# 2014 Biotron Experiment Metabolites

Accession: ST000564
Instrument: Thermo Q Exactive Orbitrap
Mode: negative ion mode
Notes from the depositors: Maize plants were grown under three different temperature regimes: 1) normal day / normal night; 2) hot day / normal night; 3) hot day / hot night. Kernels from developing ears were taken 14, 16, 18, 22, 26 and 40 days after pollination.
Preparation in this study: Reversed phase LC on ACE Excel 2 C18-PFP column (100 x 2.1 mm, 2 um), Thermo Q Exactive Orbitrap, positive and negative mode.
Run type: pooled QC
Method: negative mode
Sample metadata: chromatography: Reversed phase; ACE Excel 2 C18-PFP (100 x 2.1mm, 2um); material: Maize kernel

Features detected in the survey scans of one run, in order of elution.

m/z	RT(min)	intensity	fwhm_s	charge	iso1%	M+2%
130.014	6.24	5.1e4	51	-	-	-
464.869	6.24	1.6e4	41	-	-	-
90.993	6.25	3.7e4	3	-	-	-
160.940	6.25	1.7e4	3	-	-	-
113.018	6.25	2.8e4	5	-	-	-
156.895	6.25	1.8e4	17	-	-	-
298.943	6.25	1.6e4	8	-	-	-
182.921	6.27	2.3e4	30	-	-	-
91.026	6.28	2.7e4	5	-	-	-
355.819	6.28	1.6e4	11	-	-	-
199.981	6.29	2.4e4	40	-	-	-
90.994	6.29	4.0e4	4	-	-	-
302.899	6.29	2.6e4	23	-	-	-
113.018	6.29	2.5e4	1	-	-	-
118.927	6.30	1.6e4	6	-	-	-
132.030	6.32	2.2e4	33	-	-	-
102.019	6.32	2.0e4	20	-	-	-
88.003	6.33	1.2e5	22	-	-	-
111.009	6.33	2.4e4	11	-	-	-
340.876	6.33	1.8e4	11	-	-	-
112.954	6.34	3.0e4	5	-	-	-
90.981	6.34	2.8e4	5	-	-	-
137.036	6.35	3.9e4	51	-	-	-
335.912	6.36	1.6e4	7	-	-	-
90.993	6.36	4.1e4	1	-	-	-
147.942	6.36	1.7e4	18	-	-	-
113.018	6.37	2.7e4	5	-	-	-
91.026	6.38	2.5e4	6	-	-	-
90.993	6.39	3.6e4	9	-	-	-
112.954	6.40	2.8e4	4	-	-	-
90.980	6.40	2.8e4	4	-	-	-
75.008	6.41	8.7e4	18	-	-	-
113.011	6.42	1.5e4	8	-	-	-
91.026	6.42	3.0e4	3	-	-	-
113.017	6.42	3.0e4	3	-	-	-
138.031	6.43	2.0e4	11	-	-	-
398.795	6.44	1.9e4	15	-	-	-
93.007	6.45	9.9e4	351	-	-	-
111.009	6.45	2.2e4	3	-	-	-
238.877	6.45	1.6e4	3	-	-	-
91.026	6.46	2.8e4	3	-	-	-
275.918	6.46	1.5e4	3	-	-	-
113.018	6.47	3.0e4	3	-	-	-
246.923	6.47	1.5e4	3	-	-	-
155.991	6.48	4.3e4	81	-	-	-
123.020	6.48	2.4e4	42	-	-	-
160.893	6.48	1.6e4	11	-	-	-
111.008	6.51	3.0e4	3	-	-	-
99.008	6.51	3.9e4	258	-	-	-
112.954	6.51	3.2e4	7	-	-	-
90.980	6.51	3.1e4	6	-	-	-
249.918	6.51	1.7e4	20	-	-	-
302.899	6.52	2.0e4	11	-	-	-
111.008	6.53	2.0e4	3	-	-	-
247.922	6.54	1.6e4	16	-	-	-
100.004	6.54	1.1e5	4	-	-	-
132.946	6.56	2.0e4	26	-	-	-
112.972	6.56	5.2e4	35	-	-	-
90.994	6.56	4.6e4	6	-	-	-
140.981	6.56	2.3e4	1	-	-	-
94.995	6.56	1.8e4	7	-	-	-
91.026	6.57	3.0e4	4	-	-	-
219.000	6.57	2.5e4	31	-	-	-
147.939	6.57	2.1e4	27	-	-	-
172.868	6.57	1.5e4	4	-	-	-
335.912	6.58	1.6e4	13	-	-	-
113.018	6.59	3.2e4	6	-	-	-
129.019	6.59	3.1e4	30	-	-	-
91.013	6.59	2.0e4	2	-	-	-
151.012	6.59	2.0e4	38	-	-	-
332.060	6.60	2.0e4	8	-	-	-
174.950	6.60	2.4e4	6	-	-	-
139.015	6.60	2.4e4	48	-	-	-
111.009	6.61	2.4e4	5	-	-	-
113.018	6.62	2.5e4	1	-	-	-
91.027	6.62	2.3e4	2	-	-	-
157.025	6.62	1.6e4	23	-	-	-
110.984	6.63	1.6e4	3	-	-	-
88.003	6.64	1.2e5	16	-	-	-
100.004	6.64	1.1e5	4	-	-	-
90.994	6.64	4.0e4	3	-	-	-
129.936	6.64	1.8e4	15	-	-	-
254.940	6.64	1.7e4	11	-	-	-
89.024	6.65	1.1e5	48	-	-	-
173.926	6.65	4.5e4	29	-	-	-
111.009	6.65	2.7e4	13	-	-	-
182.046	6.65	6.3e4	11	-	-	-
118.993	6.65	4.6e4	140	-	-	-
112.960	6.65	1.5e4	5	-	-	-
117.019	6.66	6.0e4	23	-	-	-
140.035	6.66	3.6e4	15	-	-	-
264.072	6.66	3.5e4	9	-	-	-
218.067	6.66	3.1e4	10	-	-	-
254.043	6.66	1.7e4	9	-	-	-
266.848	6.66	1.5e4	16	-	-	-
204.956	6.66	8.9e4	558	-	-	-
128.035	6.66	5.1e4	25	-	-	-
200.056	6.67	7.7e4	9	-	-	-
75.008	6.68	7.8e4	8	-	-	-
166.012	6.68	1.6e4	10	-	-	-
91.013	6.70	4.6e4	11	-	-	-
141.031	6.70	4.3e4	94	-	-	-
141.019	6.70	2.6e4	19	-	-	-
159.066	6.70	1.7e4	3	-	-	-
174.981	6.70	1.5e4	7	-	-	-
90.994	6.71	3.4e4	7	-	-	-
100.933	6.71	2.1e4	5	-	-	-
127.015	6.71	1.1e5	535	-	-	-
200.986	6.71	2.6e4	64	-	-	-
99.020	6.71	1.8e4	39	-	-	-
113.017	6.72	3.2e4	10	-	-	-
126.020	6.72	2.2e4	58	-	-	-
230.956	6.72	1.1e5	497	-	-	-
312.885	6.72	1.8e4	4	-	-	-
100.004	6.73	9.9e4	2	-	-	-
78.958	6.74	3.4e4	19	-	-	-
184.991	6.74	1.7e4	26	-	-	-
143.035	6.75	2.3e4	19	-	-	-
202.072	6.75	1.8e4	12	-	-	-
294.119	6.75	1.6e4	8	-	-	-
112.954	6.76	3.5e4	14	-	-	-
90.980	6.76	3.0e4	14	-	-	-
248.077	6.76	2.8e4	22	-	-	-
156.895	6.76	1.8e4	19	-	-	-
174.950	6.77	2.8e4	10	-	-	-
246.098	6.79	6.2e4	10	1	15	-
294.915	6.79	3.6e4	219	-	-	-
226.918	6.79	2.4e4	127	-	-	-
212.979	6.79	2.0e4	19	-	-	-
302.895	6.79	1.7e4	6	-	-	-
113.035	6.79	1.7e4	5	-	-	-
250.915	6.79	1.5e4	6	-	-	-
306.094	6.79	4.1e4	16	-	-	-
153.030	6.79	1.6e4	2	-	-	-
164.947	6.80	1.1e5	741	-	-	-
113.017	6.80	3.3e4	4	-	-	-
91.026	6.80	2.9e4	4	-	-	-
248.114	6.80	2.4e4	8	-	-	-
296.065	6.81	1.9e4	11	-	-	-
360.091	6.81	1.6e4	6	-	-	-
75.008	6.82	7.9e4	11	-	-	-
112.954	6.82	3.2e4	3	-	-	-
123.020	6.82	2.2e4	68	-	-	-
324.881	6.82	1.6e4	3	-	-	-
112.972	6.83	4.5e4	5	-	-	-
90.994	6.83	4.0e4	6	-	-	-
103.040	6.83	1.5e4	14	-	-	-
112.954	6.84	3.4e4	3	-	-	-
116.035	6.84	2.7e4	98	-	-	-
138.907	6.84	1.5e4	8	-	-	-
90.980	6.85	2.9e4	5	-	-	-
327.906	6.85	1.6e4	3	-	-	-
131.035	6.87	3.2e4	51	-	-	-
192.971	6.87	2.9e4	88	-	-	-
414.889	6.87	1.6e4	12	-	-	-
100.004	6.87	9.4e4	11	-	-	-
159.066	6.87	1.7e4	14	-	-	-
145.942	6.87	1.6e4	11	-	-	-
111.031	6.88	1.5e4	20	-	-	-
113.017	6.88	3.4e4	5	-	-	-
160.940	6.88	1.7e4	12	-	-	-
91.013	6.90	4.0e4	4	-	-	-
202.961	6.90	3.3e4	131	-	-	-
111.009	6.90	2.1e4	7	-	-	-
174.982	6.90	1.6e4	4	-	-	-
234.369	6.91	1.7e4	15	-	-	-
224.999	6.91	1.7e4	11	-	-	-
78.958	6.91	3.4e4	11	-	-	-
91.027	6.93	2.4e4	2	-	-	-
197.029	6.93	2.1e4	24	-	-	-
98.024	6.93	7.9e4	85	-	-	-
96.009	6.93	2.8e4	92	-	-	-
159.894	6.93	1.7e4	4	-	-	-
191.929	6.94	2.4e4	57	-	-	-
91.021	6.94	1.5e4	4	-	-	-
112.972	6.94	4.7e4	3	-	-	-
91.026	6.94	3.0e4	3	-	-	-
230.067	6.94	1.7e4	9	-	-	-
75.008	6.96	7.2e4	4	-	-	-
88.003	6.97	1.1e5	93	-	-	-
126.031	6.97	1.9e4	8	-	-	-
112.953	6.97	3.4e4	8	-	-	-
128.960	6.97	3.4e4	93	-	-	-
125.036	6.97	2.4e4	14	-	-	-
75.008	6.98	6.8e4	1	-	-	-
111.009	6.99	2.5e4	4	-	-	-
430.861	6.99	1.8e4	4	-	-	-
122.036	6.99	1.7e4	9	-	-	-
174.981	7.00	1.8e4	2	-	-	-
114.002	7.00	1.6e4	10	-	-	-
90.980	7.01	3.0e4	8	-	-	-
91.013	7.01	4.9e4	6	-	-	-
93.007	7.02	1.0e5	77	-	-	-
112.954	7.02	3.2e4	3	-	-	-
75.008	7.03	7.5e4	17	-	-	-
91.026	7.04	3.3e4	3	-	-	-
113.016	7.05	2.8e4	2	-	-	-
192.932	7.06	1.9e4	3	-	-	-
232.934	7.06	1.6e4	10	-	-	-
112.982	7.06	7.4e4	67	-	-	-
